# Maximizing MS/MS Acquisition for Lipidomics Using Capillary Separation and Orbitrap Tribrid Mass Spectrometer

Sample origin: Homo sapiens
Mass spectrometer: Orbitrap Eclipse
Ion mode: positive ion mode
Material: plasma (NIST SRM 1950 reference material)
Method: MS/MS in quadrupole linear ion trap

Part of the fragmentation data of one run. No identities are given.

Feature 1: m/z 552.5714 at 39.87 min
496.317 <100%>, 426.877 <76%>, 221.120 <62%>, 440.357 <62%>, 237.274 <53%>, 239.052 <50%>, 426.489 <40%>, 468.659 <32%>, 219.161 <29%>, 223.017 <28%>, 468.974 <28%>, 510.882 <27%>, 97.078 <25%>, 241.017 <25%>, 357.008 <24%>, 226.876 <24%>, 123.086 <21%>, 225.026 <21%>

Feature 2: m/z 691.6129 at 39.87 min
371.416 <100%>, 370.354 <79%>, 372.356 <46%>, 369.273 <20%>, 549.861 <16%>, 95.107 <14%>, 465.842 <13%>, 593.530 <12%>, 371.037 <12%>, 147.043 <9%>, 369.766 <9%>, 466.777 <8%>, 383.020 <8%>, 381.787 <8%>, 161.155 <8%>, 632.122 <8%>, 135.065 <7%>, 275.339 <7%>

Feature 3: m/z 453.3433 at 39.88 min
435.283 <100%>, 210.130 <29%>, 123.052 <11%>, 208.995 <10%>, 226.125 <9%>, 85.096 <9%>, 393.101 <8%>, 335.288 <8%>, 336.270 <6%>, 417.240 <5%>, 326.258 <5%>, 70.929 <5%>, 278.974 <5%>, 215.005 <5%>, 66.939 <5%>, 444.359 <5%>, 436.327 <5%>, 326.970 <4%>

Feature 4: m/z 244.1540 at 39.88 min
83.051 <100%>, 54.948 <89%>, 72.996 <27%>, 159.938 <25%>, 215.980 <18%>, 188.037 <12%>, 112.115 <10%>, 226.214 <6%>, 186.007 <6%>, 148.072 <5%>, 197.992 <5%>, 81.112 <5%>, 213.935 <5%>, 128.058 <4%>, 162.008 <4%>, 105.073 <4%>, 127.107 <4%>, 183.967 <4%>

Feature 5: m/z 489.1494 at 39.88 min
411.120 <100%>, 122.999 <100%>, 105.020 <94%>, 418.908 <64%>, 400.769 <33%>, 377.084 <29%>, 328.254 <27%>, 91.030 <23%>, 167.025 <20%>, 416.967 <19%>, 401.169 <19%>, 471.444 <18%>, 418.398 <15%>, 462.234 <15%>, 433.224 <13%>, 72.953 <13%>, 159.199 <12%>, 347.213 <11%>

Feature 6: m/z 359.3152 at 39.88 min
98.990 <100%>, 99.941 <37%>, 270.081 <14%>, 341.121 <10%>, 177.070 <7%>, 269.218 <7%>, 81.018 <6%>, 70.924 <5%>, 226.100 <5%>, 91.066 <5%>, 73.027 <4%>, 325.080 <4%>, 95.117 <3%>, 83.032 <3%>, 69.059 <3%>, 137.114 <2%>, 175.092 <2%>, 225.026 <2%>

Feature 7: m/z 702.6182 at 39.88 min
184.077 <100%>, 702.610 <31%>, 369.209 <18%>, 184.948 <14%>, 133.135 <12%>, 88.981 <10%>, 71.070 <7%>, 228.892 <7%>, 217.085 <6%>, 86.989 <6%>, 549.109 <5%>, 371.282 <5%>, 305.201 <5%>, 241.036 <5%>, 109.130 <5%>, 368.861 <4%>, 86.068 <4%>, 177.111 <4%>

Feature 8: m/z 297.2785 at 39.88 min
226.935 <100%>, 225.088 <47%>, 54.987 <28%>, 90.952 <26%>, 72.991 <24%>, 57.021 <24%>, 228.974 <19%>, 81.073 <17%>, 226.034 <15%>, 69.103 <13%>, 83.095 <12%>, 121.118 <11%>, 93.043 <11%>, 283.171 <9%>, 94.971 <9%>, 75.085 <9%>, 85.023 <8%>, 282.781 <7%>

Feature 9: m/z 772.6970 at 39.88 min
184.093 <100%>, 102.117 <38%>, 509.009 <12%>, 540.958 <11%>, 649.539 <8%>, 713.990 <8%>, 424.822 <7%>, 550.948 <7%>, 466.892 <7%>, 86.077 <6%>, 269.099 <6%>, 185.029 <6%>, 576.965 <5%>, 589.945 <5%>, 354.650 <4%>, 513.000 <4%>, 603.898 <4%>, 398.990 <3%>

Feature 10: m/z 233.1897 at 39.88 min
57.047 <100%>, 177.069 <60%>, 190.986 <46%>, 135.127 <42%>, 107.052 <39%>, 214.994 <33%>, 145.025 <32%>, 108.962 <32%>, 69.043 <29%>, 149.054 <27%>, 95.010 <27%>, 105.074 <27%>, 175.126 <25%>, 93.017 <23%>, 54.941 <20%>, 178.115 <20%>, 81.054 <19%>, 159.073 <18%>

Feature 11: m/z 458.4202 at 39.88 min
127.114 <100%>, 203.156 <55%>, 181.118 <44%>, 308.136 <21%>, 109.114 <19%>, 358.935 <15%>, 88.124 <13%>, 185.047 <11%>, 74.009 <11%>, 199.127 <10%>, 357.737 <10%>, 102.049 <10%>, 153.140 <9%>, 384.736 <8%>, 241.135 <8%>, 311.238 <7%>, 356.765 <7%>, 245.085 <6%>

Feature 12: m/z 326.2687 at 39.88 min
241.930 <100%>, 57.029 <36%>, 88.068 <30%>, 183.067 <27%>, 165.005 <17%>, 121.120 <16%>, 88.980 <11%>, 116.975 <10%>, 283.958 <9%>, 147.110 <8%>, 209.004 <7%>, 210.154 <7%>, 175.034 <7%>, 308.194 <7%>, 62.025 <7%>, 266.186 <6%>, 267.149 <6%>, 254.280 <5%>

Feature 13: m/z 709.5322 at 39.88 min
709.540 <100%>, 341.176 <23%>, 159.009 <11%>, 649.021 <10%>, 575.491 <10%>, 409.309 <10%>, 588.143 <10%>, 564.952 <9%>, 425.376 <9%>, 83.032 <9%>, 123.065 <9%>, 597.649 <8%>, 595.846 <8%>, 144.907 <7%>, 476.183 <7%>, 80.920 <7%>, 107.131 <7%>, 434.413 <7%>

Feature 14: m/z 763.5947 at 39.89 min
184.086 <100%>, 185.106 <25%>, 185.999 <14%>, 86.122 <4%>, 286.220 <3%>, 703.695 <3%>, 186.957 <2%>

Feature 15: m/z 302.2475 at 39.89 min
99.064 <100%>, 213.170 <19%>, 102.085 <7%>, 141.016 <7%>, 57.000 <6%>, 123.148 <5%>, 163.009 <5%>, 95.029 <3%>, 162.113 <2%>, 284.161 <2%>

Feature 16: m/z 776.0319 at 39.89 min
512.962 <100%>, 470.804 <59%>, 580.969 <56%>, 428.774 <47%>, 516.787 <42%>, 717.931 <41%>, 545.026 <41%>, 607.976 <41%>, 443.878 <24%>, 554.888 <23%>, 469.956 <22%>, 485.792 <21%>, 554.035 <19%>, 386.940 <18%>, 544.726 <17%>, 529.051 <17%>, 718.309 <16%>, 593.896 <14%>

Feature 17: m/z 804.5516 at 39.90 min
621.546 <100%>, 745.544 <32%>, 184.021 <22%>, 146.950 <13%>, 599.591 <12%>, 86.053 <10%>, 551.241 <5%>, 607.490 <5%>, 223.088 <4%>, 607.152 <3%>, 313.296 <3%>, 225.010 <3%>, 355.977 <3%>, 746.257 <3%>, 142.032 <3%>, 495.244 <3%>, 489.261 <2%>, 185.035 <2%>

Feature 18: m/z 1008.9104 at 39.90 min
369.282 <100%>, 338.384 <86%>, 1008.924 <62%>, 369.658 <59%>, 86.090 <26%>, 189.147 <25%>, 147.102 <23%>, 184.211 <22%>, 219.111 <22%>, 81.028 <19%>, 429.006 <17%>, 135.069 <16%>, 200.906 <15%>, 654.543 <15%>, 667.878 <14%>, 303.126 <14%>, 284.702 <13%>, 321.009 <13%>

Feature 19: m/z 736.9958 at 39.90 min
658.982 <100%>, 552.970 <78%>, 510.914 <56%>, 616.817 <47%>, 468.862 <43%>, 398.964 <42%>, 483.909 <42%>, 525.906 <39%>, 538.790 <30%>, 620.213 <29%>, 619.877 <23%>, 540.942 <23%>, 426.652 <22%>, 537.907 <21%>, 575.187 <20%>, 552.022 <19%>, 426.971 <19%>, 442.790 <18%>

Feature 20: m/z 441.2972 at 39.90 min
98.925 <100%>, 352.139 <45%>, 381.316 <18%>, 158.970 <10%>, 180.847 <5%>, 83.075 <5%>, 315.289 <5%>, 102.141 <4%>, 121.090 <4%>, 110.999 <4%>, 134.975 <4%>, 56.922 <4%>, 123.060 <4%>, 265.318 <3%>, 199.022 <3%>, 181.167 <3%>, 423.280 <3%>, 152.995 <3%>

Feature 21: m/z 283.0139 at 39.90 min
142.064 <100%>, 88.063 <35%>, 54.982 <11%>, 57.040 <3%>

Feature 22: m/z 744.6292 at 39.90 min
184.063 <100%>, 74.049 <15%>, 622.518 <4%>, 86.112 <3%>, 185.058 <3%>, 605.480 <2%>

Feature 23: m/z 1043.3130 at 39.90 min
552.986 <100%>, 510.919 <66%>, 384.738 <56%>, 468.900 <37%>, 468.546 <26%>, 356.824 <23%>, 467.733 <23%>, 400.764 <21%>, 426.920 <21%>, 698.882 <16%>, 525.881 <16%>, 584.839 <15%>, 442.887 <10%>, 440.749 <10%>, 585.250 <10%>, 442.081 <9%>, 663.798 <9%>, 370.776 <9%>

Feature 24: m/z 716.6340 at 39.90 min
511.921 <100%>, 385.848 <88%>, 427.795 <73%>, 469.895 <72%>, 580.030 <59%>, 606.816 <57%>, 592.556 <46%>, 184.099 <45%>, 543.862 <42%>, 426.966 <38%>, 384.691 <25%>, 441.846 <25%>, 146.868 <22%>, 385.069 <22%>, 515.802 <21%>, 565.025 <21%>, 442.873 <18%>, 537.845 <18%>

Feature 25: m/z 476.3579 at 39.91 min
239.015 <100%>, 225.067 <84%>, 221.083 <82%>, 295.052 <76%>, 299.072 <74%>, 369.110 <71%>, 149.052 <50%>, 167.055 <46%>, 281.081 <17%>, 227.036 <14%>, 313.102 <13%>, 381.292 <12%>, 73.095 <11%>, 354.966 <11%>, 90.990 <9%>, 284.958 <6%>, 238.209 <3%>, 116.949 <3%>

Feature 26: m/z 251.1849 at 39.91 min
234.156 <100%>, 235.159 <90%>, 58.990 <89%>, 196.095 <89%>, 56.892 <77%>, 148.892 <40%>, 101.010 <37%>, 60.036 <32%>, 140.019 <27%>, 98.943 <26%>, 224.202 <24%>, 68.990 <24%>, 154.006 <22%>, 121.076 <21%>, 192.151 <18%>, 181.974 <17%>, 210.107 <17%>, 152.151 <15%>

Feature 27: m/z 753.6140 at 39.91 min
184.078 <100%>, 185.120 <30%>, 186.102 <12%>, 570.597 <8%>, 86.047 <3%>, 87.059 <3%>, 124.972 <2%>

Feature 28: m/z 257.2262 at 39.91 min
57.032 <100%>, 161.056 <100%>, 147.069 <73%>, 95.058 <72%>, 121.069 <72%>, 201.164 <69%>, 175.220 <69%>, 133.110 <61%>, 135.109 <60%>, 109.100 <57%>, 81.115 <52%>, 119.115 <48%>, 149.136 <44%>, 107.112 <43%>, 173.108 <39%>, 68.972 <38%>, 54.952 <37%>, 71.003 <33%>

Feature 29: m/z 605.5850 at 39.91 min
299.296 <100%>, 346.406 <96%>, 570.586 <92%>, 264.313 <20%>, 95.053 <15%>, 68.964 <12%>, 97.019 <9%>, 109.116 <9%>, 265.218 <9%>, 514.552 <7%>, 123.087 <7%>, 121.119 <7%>, 71.031 <7%>, 66.991 <5%>, 505.265 <5%>, 571.376 <5%>, 346.957 <5%>, 298.883 <5%>

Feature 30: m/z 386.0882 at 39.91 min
357.711 <100%>, 225.032 <57%>, 225.976 <48%>, 239.123 <26%>, 239.989 <26%>, 222.073 <20%>, 221.059 <18%>, 149.016 <16%>, 300.124 <15%>, 91.112 <14%>, 167.050 <12%>, 72.995 <12%>, 227.019 <9%>, 299.064 <9%>, 74.029 <8%>, 149.951 <7%>, 218.987 <6%>, 168.082 <6%>

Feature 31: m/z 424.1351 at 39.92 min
98.967 <100%>, 353.828 <35%>, 89.057 <10%>, 133.047 <8%>, 177.001 <8%>, 56.898 <7%>, 381.911 <6%>, 353.297 <6%>, 354.439 <6%>, 407.203 <5%>, 352.132 <5%>, 122.910 <5%>, 406.078 <4%>, 150.932 <4%>, 243.076 <4%>, 85.083 <4%>, 364.082 <3%>, 83.038 <3%>

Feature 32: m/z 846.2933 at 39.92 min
239.070 <100%>, 225.064 <67%>, 299.149 <63%>, 221.051 <45%>, 369.019 <27%>, 286.265 <26%>, 167.032 <23%>, 148.994 <20%>, 183.830 <18%>, 313.140 <16%>, 295.170 <16%>, 184.208 <16%>, 227.072 <15%>, 280.898 <12%>, 355.042 <11%>, 601.685 <8%>, 614.416 <8%>, 549.639 <8%>

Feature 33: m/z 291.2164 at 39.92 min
121.065 <100%>, 56.974 <73%>, 197.017 <39%>, 105.040 <29%>, 109.060 <25%>, 231.091 <22%>, 59.055 <22%>, 273.234 <21%>, 189.210 <19%>, 95.041 <17%>, 123.050 <13%>, 70.984 <12%>, 147.027 <12%>, 135.076 <12%>, 83.038 <12%>, 111.140 <11%>, 165.074 <11%>, 69.071 <11%>

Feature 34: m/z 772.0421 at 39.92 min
238.985 <100%>, 225.169 <87%>, 221.115 <76%>, 295.102 <75%>, 299.206 <60%>, 100.098 <55%>, 166.941 <53%>, 369.063 <47%>, 268.222 <47%>, 148.954 <47%>, 183.908 <43%>, 506.811 <41%>, 224.849 <36%>, 281.036 <34%>, 489.908 <31%>, 226.933 <26%>, 464.765 <25%>, 355.120 <24%>

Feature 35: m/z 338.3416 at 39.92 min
100.135 <100%>, 210.247 <86%>, 213.200 <65%>, 249.087 <58%>, 227.264 <53%>, 165.073 <50%>, 97.068 <44%>, 83.013 <42%>, 182.221 <35%>, 283.345 <35%>, 109.983 <35%>, 305.302 <33%>, 71.104 <32%>, 95.033 <32%>, 267.248 <31%>, 68.992 <31%>, 284.305 <28%>, 209.169 <24%>

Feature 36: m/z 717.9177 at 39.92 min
183.953 <100%>, 513.780 <42%>, 429.770 <35%>, 581.754 <33%>, 486.732 <24%>, 512.829 <22%>, 358.812 <19%>, 457.699 <19%>, 386.665 <18%>, 471.690 <18%>, 428.687 <17%>, 525.166 <16%>, 498.981 <16%>, 659.093 <16%>, 384.859 <15%>, 566.858 <14%>, 529.921 <14%>, 594.858 <13%>

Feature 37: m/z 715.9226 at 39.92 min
510.912 <100%>, 426.802 <98%>, 384.747 <97%>, 468.843 <86%>, 578.971 <64%>, 441.773 <51%>, 483.919 <49%>, 542.926 <43%>, 605.975 <43%>, 356.771 <41%>, 514.839 <39%>, 399.773 <36%>, 591.942 <25%>, 400.693 <22%>, 521.848 <22%>, 563.937 <15%>, 536.833 <15%>, 564.859 <12%>

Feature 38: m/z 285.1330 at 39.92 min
269.036 <100%>, 99.031 <74%>, 56.935 <68%>, 143.136 <64%>, 88.079 <64%>, 142.065 <53%>, 54.925 <42%>, 81.053 <37%>, 95.074 <34%>, 123.054 <34%>, 270.968 <34%>, 160.918 <33%>, 89.066 <28%>, 121.004 <24%>, 109.074 <23%>, 62.952 <22%>, 83.000 <20%>, 133.089 <20%>

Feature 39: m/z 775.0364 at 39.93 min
315.314 <100%>, 314.370 <59%>, 509.912 <54%>, 714.971 <49%>, 541.919 <43%>, 467.886 <43%>, 513.963 <36%>, 425.831 <29%>, 102.111 <24%>, 482.772 <22%>, 604.960 <21%>, 384.100 <19%>, 578.051 <18%>, 551.929 <18%>, 184.062 <18%>, 399.716 <16%>, 440.687 <13%>, 240.121 <12%>

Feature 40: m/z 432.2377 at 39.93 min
119.062 <100%>, 135.017 <37%>, 361.882 <6%>, 74.045 <5%>, 281.174 <5%>, 415.315 <5%>, 68.989 <5%>, 99.008 <4%>, 414.101 <4%>, 123.151 <4%>, 133.029 <4%>, 147.050 <3%>, 106.942 <3%>, 82.981 <3%>, 167.130 <3%>, 243.037 <3%>, 250.172 <3%>, 362.251 <3%>

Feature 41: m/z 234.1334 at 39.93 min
173.056 <100%>, 217.199 <78%>, 154.980 <74%>, 110.953 <70%>, 57.022 <27%>, 199.033 <22%>, 146.951 <18%>, 206.187 <17%>, 100.926 <13%>, 174.095 <13%>, 192.005 <12%>, 128.887 <12%>, 71.093 <11%>, 88.911 <11%>, 54.942 <9%>, 116.935 <9%>, 67.021 <8%>, 216.830 <8%>

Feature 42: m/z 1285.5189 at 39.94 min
147.100 <100%>, 482.942 <55%>, 95.071 <55%>, 833.401 <52%>, 91.043 <49%>, 535.741 <44%>, 509.959 <40%>, 299.122 <38%>, 510.813 <33%>, 432.932 <32%>, 580.769 <32%>, 508.690 <31%>, 615.934 <31%>, 426.902 <31%>, 357.797 <30%>, 369.262 <29%>, 134.955 <26%>, 189.153 <26%>

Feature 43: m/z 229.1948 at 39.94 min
99.998 <100%>, 69.007 <18%>, 114.118 <13%>, 115.108 <10%>, 54.927 <9%>, 95.097 <8%>, 88.025 <8%>, 108.033 <7%>, 173.114 <6%>, 150.961 <6%>, 133.081 <5%>, 147.006 <5%>, 109.109 <5%>, 97.042 <4%>, 142.055 <4%>, 83.039 <4%>, 145.070 <3%>, 57.032 <3%>

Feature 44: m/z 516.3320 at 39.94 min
355.294 <100%>, 118.989 <96%>, 327.227 <56%>, 127.082 <24%>, 95.130 <18%>, 460.283 <17%>, 56.932 <17%>, 88.088 <16%>, 118.033 <16%>, 88.974 <15%>, 281.128 <15%>, 463.375 <15%>, 202.078 <15%>, 301.878 <15%>, 354.932 <14%>, 109.048 <14%>, 415.127 <14%>, 412.714 <13%>

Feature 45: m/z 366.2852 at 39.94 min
56.912 <100%>, 101.057 <81%>, 88.068 <64%>, 97.020 <49%>, 157.064 <40%>, 114.889 <37%>, 348.290 <36%>, 58.919 <36%>, 284.336 <35%>, 349.283 <34%>, 202.009 <29%>, 330.278 <24%>, 81.009 <23%>, 109.083 <21%>, 135.095 <20%>, 111.153 <18%>, 195.054 <17%>, 138.116 <16%>

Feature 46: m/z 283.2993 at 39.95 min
142.138 <100%>, 88.117 <37%>, 54.909 <12%>, 57.026 <3%>, 69.083 <2%>

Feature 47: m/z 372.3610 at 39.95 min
129.083 <100%>, 111.016 <85%>, 358.832 <61%>, 286.013 <60%>, 147.031 <52%>, 72.972 <49%>, 101.112 <45%>, 130.061 <44%>, 91.050 <38%>, 71.029 <32%>, 356.137 <28%>, 102.067 <27%>, 112.080 <25%>, 56.949 <24%>, 284.962 <24%>, 74.050 <23%>, 147.989 <21%>, 356.819 <21%>

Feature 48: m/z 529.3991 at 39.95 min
184.062 <100%>, 104.067 <59%>, 511.339 <19%>, 102.037 <12%>, 103.114 <5%>, 85.986 <4%>, 258.192 <2%>

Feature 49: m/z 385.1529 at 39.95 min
226.997 <100%>, 225.136 <48%>, 223.098 <46%>, 300.982 <43%>, 148.983 <36%>, 221.073 <35%>, 91.017 <30%>, 297.071 <30%>, 241.025 <27%>, 239.079 <25%>, 167.063 <24%>, 73.068 <22%>, 299.016 <22%>, 226.113 <21%>, 240.110 <18%>, 358.844 <16%>, 168.991 <16%>, 228.990 <15%>

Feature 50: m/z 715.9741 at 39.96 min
510.878 <100%>, 384.733 <92%>, 426.854 <88%>, 468.779 <72%>, 578.940 <61%>, 605.965 <50%>, 543.020 <41%>, 483.794 <33%>, 514.987 <28%>, 563.912 <26%>, 399.651 <22%>, 356.911 <22%>, 591.932 <18%>, 442.054 <17%>, 400.816 <16%>, 467.884 <16%>, 521.835 <13%>, 565.002 <11%>

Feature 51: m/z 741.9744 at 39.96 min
618.910 <100%>, 741.966 <99%>, 536.995 <91%>, 509.773 <63%>, 411.010 <41%>, 467.699 <31%>, 494.598 <29%>, 452.710 <28%>, 410.667 <22%>, 619.337 <18%>, 183.957 <18%>, 715.484 <17%>, 523.893 <16%>, 382.917 <16%>, 577.289 <14%>, 468.426 <13%>, 398.866 <13%>, 354.839 <12%>

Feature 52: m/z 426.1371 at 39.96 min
356.036 <100%>, 228.956 <86%>, 271.027 <77%>, 349.050 <30%>, 101.024 <30%>, 383.981 <27%>, 397.816 <14%>, 85.023 <10%>, 289.019 <9%>, 356.937 <8%>, 369.685 <8%>, 324.223 <7%>, 370.283 <7%>, 154.966 <7%>, 302.740 <7%>, 56.973 <6%>, 70.993 <6%>, 209.945 <5%>

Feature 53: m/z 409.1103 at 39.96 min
228.932 <100%>, 270.938 <80%>, 409.112 <48%>, 349.144 <24%>, 109.035 <15%>, 81.070 <14%>, 352.681 <12%>, 95.028 <11%>, 56.925 <9%>, 356.815 <9%>, 353.051 <9%>, 69.014 <9%>, 70.948 <9%>, 202.038 <8%>, 391.102 <8%>, 111.057 <7%>, 217.079 <7%>, 177.137 <7%>

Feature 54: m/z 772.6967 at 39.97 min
184.054 <100%>, 314.335 <61%>, 509.966 <45%>, 513.804 <30%>, 467.834 <30%>, 541.918 <27%>, 577.931 <26%>, 425.884 <26%>, 715.055 <22%>, 383.745 <19%>, 604.994 <18%>, 590.936 <16%>, 102.071 <15%>, 482.905 <14%>, 440.808 <13%>, 650.712 <10%>, 552.020 <10%>, 355.811 <9%>

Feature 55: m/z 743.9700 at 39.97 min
538.880 <100%>, 620.886 <83%>, 511.855 <76%>, 496.930 <52%>, 454.824 <45%>, 412.727 <43%>, 427.745 <36%>, 469.790 <35%>, 525.796 <21%>, 399.785 <17%>, 384.779 <17%>, 578.733 <13%>, 510.837 <10%>, 483.839 <10%>, 468.838 <9%>, 400.822 <9%>, 356.675 <9%>, 470.776 <8%>

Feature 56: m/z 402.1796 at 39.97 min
99.117 <100%>, 226.036 <57%>, 225.088 <53%>, 296.150 <47%>, 99.979 <37%>, 240.162 <36%>, 238.984 <28%>, 222.059 <25%>, 299.951 <25%>, 295.119 <21%>, 314.158 <19%>, 221.075 <19%>, 149.035 <18%>, 167.013 <15%>, 171.118 <15%>, 299.071 <10%>, 227.033 <10%>, 73.027 <9%>

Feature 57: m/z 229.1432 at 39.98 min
100.123 <100%>, 68.998 <31%>, 114.071 <18%>, 115.099 <15%>, 88.055 <14%>, 54.968 <11%>, 95.086 <9%>, 105.018 <7%>, 108.058 <7%>, 173.120 <7%>, 97.131 <6%>, 151.045 <6%>, 57.024 <6%>, 147.038 <5%>, 83.036 <5%>, 72.983 <5%>, 109.034 <5%>, 145.106 <5%>

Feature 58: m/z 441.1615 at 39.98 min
99.005 <100%>, 352.117 <37%>, 381.243 <12%>, 158.925 <8%>, 398.929 <6%>, 370.949 <6%>, 357.065 <5%>, 181.019 <4%>, 123.124 <4%>, 109.001 <3%>, 315.333 <3%>, 83.059 <3%>, 95.041 <3%>, 314.876 <3%>, 354.879 <3%>, 405.156 <3%>, 385.162 <2%>, 85.089 <2%>

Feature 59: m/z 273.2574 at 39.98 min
147.093 <100%>, 95.030 <86%>, 161.102 <67%>, 81.003 <64%>, 108.982 <63%>, 149.105 <60%>, 133.114 <53%>, 254.977 <53%>, 119.040 <52%>, 189.104 <47%>, 69.046 <44%>, 121.092 <43%>, 56.965 <42%>, 135.078 <39%>, 162.947 <35%>, 123.082 <35%>, 83.012 <30%>, 174.848 <29%>

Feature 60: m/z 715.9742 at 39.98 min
511.884 <100%>, 427.837 <73%>, 579.984 <62%>, 385.716 <56%>, 469.820 <55%>, 607.043 <51%>, 543.869 <45%>, 515.879 <44%>, 442.737 <43%>, 484.804 <37%>, 426.784 <34%>, 384.708 <32%>, 400.701 <32%>, 357.663 <24%>, 537.822 <24%>, 593.023 <22%>, 564.967 <21%>, 441.749 <20%>
